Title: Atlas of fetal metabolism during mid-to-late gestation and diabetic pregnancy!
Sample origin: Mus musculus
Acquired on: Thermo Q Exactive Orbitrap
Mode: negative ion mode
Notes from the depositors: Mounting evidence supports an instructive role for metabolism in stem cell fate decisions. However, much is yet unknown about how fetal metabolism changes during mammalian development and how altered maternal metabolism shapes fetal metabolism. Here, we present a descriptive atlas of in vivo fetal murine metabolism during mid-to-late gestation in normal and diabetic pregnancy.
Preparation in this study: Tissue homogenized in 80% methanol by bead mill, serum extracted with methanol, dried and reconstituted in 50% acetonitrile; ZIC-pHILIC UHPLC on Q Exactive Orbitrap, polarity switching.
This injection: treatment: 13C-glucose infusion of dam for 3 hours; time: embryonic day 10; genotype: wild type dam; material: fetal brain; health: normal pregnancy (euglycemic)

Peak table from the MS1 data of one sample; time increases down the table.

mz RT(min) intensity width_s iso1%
355.870 17.89 2.9e4 14 -
304.899 17.89 2.6e4 13 -
500.810 17.89 2.5e4 17 -
522.801 17.89 2.5e4 13 -
628.765 17.89 1.9e4 10 -
160.947 17.89 1.9e4 251 -
409.864 17.94 7.6e4 17 -
495.831 17.94 7.5e4 23 -
100.994 17.94 7.3e4 14 -
515.827 17.94 6.9e4 14 -
548.812 17.94 4.5e4 20 -
419.863 17.94 4.5e4 20 -
333.896 17.94 4.3e4 17 -
505.830 17.94 4.2e4 17 -
568.809 17.94 4.1e4 14 -
452.849 17.94 4.1e4 14 -
538.817 17.94 3.6e4 17 -
399.867 17.94 3.5e4 14 -
384.873 17.94 3.5e4 13 -
591.798 17.94 2.6e4 13 -
472.846 17.94 2.6e4 17 -
611.794 17.94 2.6e4 13 -
621.789 17.94 2.3e4 17 -
576.796 17.94 1.9e4 14 -
157.060 17.94 1.5e4 201 -
664.776 18.00 3.0e4 13 -
644.779 18.00 2.8e4 17 -
184.933 18.00 2.4e4 24 -
91.637 18.00 2.3e4 13 -
182.979 18.00 2.1e4 37 -
184.988 18.00 2.0e4 51 -
632.787 18.05 2.0e5 40 -
844.716 18.05 1.2e5 33 -
897.698 18.05 9.6e4 33 -
182.954 18.05 8.0e4 272 -
760.745 18.05 6.2e4 36 -
724.765 18.05 2.8e4 13 -
685.768 18.11 3.1e5 33 -
134.983 18.11 1.5e5 57 -
683.434 18.11 1.4e5 30 -
754.076 18.11 1.1e5 30 -
732.086 18.11 8.7e4 33 -
160.963 18.11 8.1e4 47 -
825.052 18.11 4.8e4 20 -
791.733 18.17 1.6e5 23 -
100.956 18.17 1.0e5 23 -
122.983 18.17 1.0e5 37 -
122.929 18.17 8.9e4 27 -
767.409 18.17 8.9e4 30 -
182.934 18.17 8.3e4 50 -
860.039 18.17 8.0e4 36 -
122.947 18.17 7.6e4 33 -
100.970 18.17 7.1e4 33 -
749.755 18.17 6.3e4 33 -
178.973 18.17 5.9e4 50 -
855.718 18.17 4.7e4 27 -
93.033 18.17 3.7e4 251 -
122.960 18.22 2.8e5 13 -
166.978 18.22 1.4e5 27 -
122.961 18.22 1.4e5 13 -
184.992 18.22 1.2e5 27 -
789.398 18.22 1.1e5 26 -
950.680 18.22 8.4e4 30 -
666.275 18.22 8.3e4 30 66
189.006 18.22 7.8e4 30 -
149.976 18.22 7.7e4 30 -
866.709 18.22 6.9e4 33 -
188.972 18.22 6.9e4 23 -
158.986 18.22 6.8e4 30 -
122.946 18.22 5.9e4 30 -
140.969 18.22 3.8e4 16 -
292.907 18.22 3.8e4 40 -
228.920 18.27 2.0e5 23 -
771.737 18.27 2.0e5 33 -
908.699 18.27 1.4e5 33 -
123.999 18.27 1.4e5 43 -
81.989 18.27 1.1e5 34 -
696.770 18.27 1.0e5 33 -
188.923 18.27 9.9e4 16 -
123.002 18.27 9.6e4 23 -
601.800 18.27 9.3e4 40 -
206.979 18.27 9.2e4 27 -
983.664 18.27 8.9e4 36 -
122.954 18.27 8.7e4 30 -
99.004 18.27 8.4e4 16 -
686.271 18.27 7.8e4 33 -
312.009 18.27 7.8e4 30 -
99.041 18.27 7.7e4 33 -
438.862 18.27 7.1e4 30 -
376.903 18.27 7.1e4 23 -
290.930 18.27 5.5e4 20 -
772.239 18.27 5.3e4 33 -
229.022 18.27 5.0e4 30 -
144.992 18.27 4.9e4 30 -
402.881 18.27 4.5e4 23 -
272.017 18.27 3.4e4 36 -
293.917 18.33 2.9e5 23 -
368.381 18.33 2.5e5 20 60
182.987 18.33 2.3e5 37 -
738.751 18.33 2.2e5 33 -
183.982 18.33 2.2e5 23 -
526.824 18.33 2.1e5 30 -
266.927 18.33 2.0e5 33 -
256.925 18.33 2.0e5 23 -
453.846 18.33 1.9e5 23 -
654.782 18.33 1.8e5 36 -
190.953 18.33 1.8e5 27 -
652.784 18.33 1.7e5 20 -
802.733 18.33 1.6e5 33 -
270.940 18.33 1.6e5 30 -
399.881 18.33 1.4e5 20 -
590.810 18.33 1.4e5 23 -
383.886 18.33 1.3e5 20 -
310.933 18.33 1.2e5 27 -
389.874 18.33 1.2e5 20 -
250.938 18.33 1.2e5 23 -
449.857 18.33 1.2e5 27 -
877.700 18.33 1.1e5 36 -
183.023 18.33 1.1e5 30 -
143.030 18.33 9.9e4 33 -
91.242 18.33 9.5e4 30 -
270.977 18.33 9.3e4 27 -
134.971 18.33 8.1e4 30 -
362.888 18.33 8.0e4 23 -
296.917 18.33 7.9e4 27 -
84.989 18.33 7.9e4 37 -
838.050 18.33 7.8e4 30 -
613.293 18.33 7.6e4 33 -
489.850 18.33 7.5e4 20 -
813.726 18.33 7.3e4 30 -
158.942 18.33 7.2e4 33 -
199.953 18.33 7.1e4 23 -
560.312 18.33 7.0e4 33 -
758.747 18.33 6.4e4 27 -
165.012 18.33 6.3e4 30 -
321.912 18.33 6.1e4 27 -
719.256 18.33 5.7e4 30 105
73.725 18.33 5.7e4 23 -
211.951 18.33 5.6e4 27 -
83.724 18.33 5.4e4 20 -
91.637 18.33 5.3e4 23 -
227.946 18.33 5.1e4 17 -
633.789 18.33 5.1e4 23 -
416.896 18.33 5.0e4 20 -
643.791 18.33 4.9e4 33 -
817.391 18.33 4.9e4 20 -
269.956 18.33 4.8e4 27 -
972.673 18.33 4.6e4 23 -
180.924 18.33 4.4e4 23 -
188.964 18.39 3.1e5 27 -
188.930 18.39 2.8e5 27 -
147.961 18.39 2.7e5 30 -
228.966 18.39 2.6e5 27 -
359.889 18.39 2.6e5 20 -
204.968 18.39 2.3e5 30 -
295.403 18.39 1.7e5 20 -
202.950 18.39 1.4e5 23 -
188.920 18.39 1.4e5 20 -
162.979 18.39 1.3e5 27 -
332.898 18.39 1.3e5 30 -
303.907 18.39 1.3e5 20 -
101.011 18.39 1.3e5 17 -
122.959 18.39 1.3e5 27 -
188.926 18.39 1.3e5 30 -
150.960 18.39 1.2e5 30 -
294.953 18.39 1.1e5 27 -
131.966 18.39 1.1e5 30 -
122.973 18.39 1.0e5 27 -
100.976 18.39 9.3e4 34 -
140.970 18.39 9.2e4 27 -
707.763 18.39 9.1e4 36 -
168.971 18.39 8.9e4 34 -
334.957 18.39 8.3e4 20 -
180.959 18.39 8.1e4 20 -
400.775 18.39 7.9e4 20 -
462.864 18.39 7.6e4 27 -
143.989 18.39 7.0e4 27 -
400.948 18.39 6.4e4 20 -
166.970 18.39 6.0e4 17 -
895.360 18.39 6.0e4 30 -
205.005 18.39 6.0e4 23 -
334.920 18.39 5.9e4 16 -
465.852 18.39 5.4e4 17 -
271.936 18.39 5.3e4 20 -
290.027 18.39 5.2e4 40 -
141.021 18.39 5.2e4 33 -
228.882 18.39 5.1e4 20 -
286.922 18.39 5.1e4 17 -
122.985 18.39 5.1e4 40 -
185.033 18.39 4.9e4 30 -
294.868 18.39 4.9e4 20 -
228.901 18.39 4.9e4 20 -
139.992 18.39 4.3e4 13 -
100.994 18.44 2.9e5 23 -
200.955 18.44 2.7e5 40 -
228.955 18.44 2.2e5 30 -
122.956 18.44 1.9e5 17 -
122.975 18.44 1.8e5 20 -
164.976 18.44 1.7e5 30 -
188.955 18.44 1.6e5 20 -
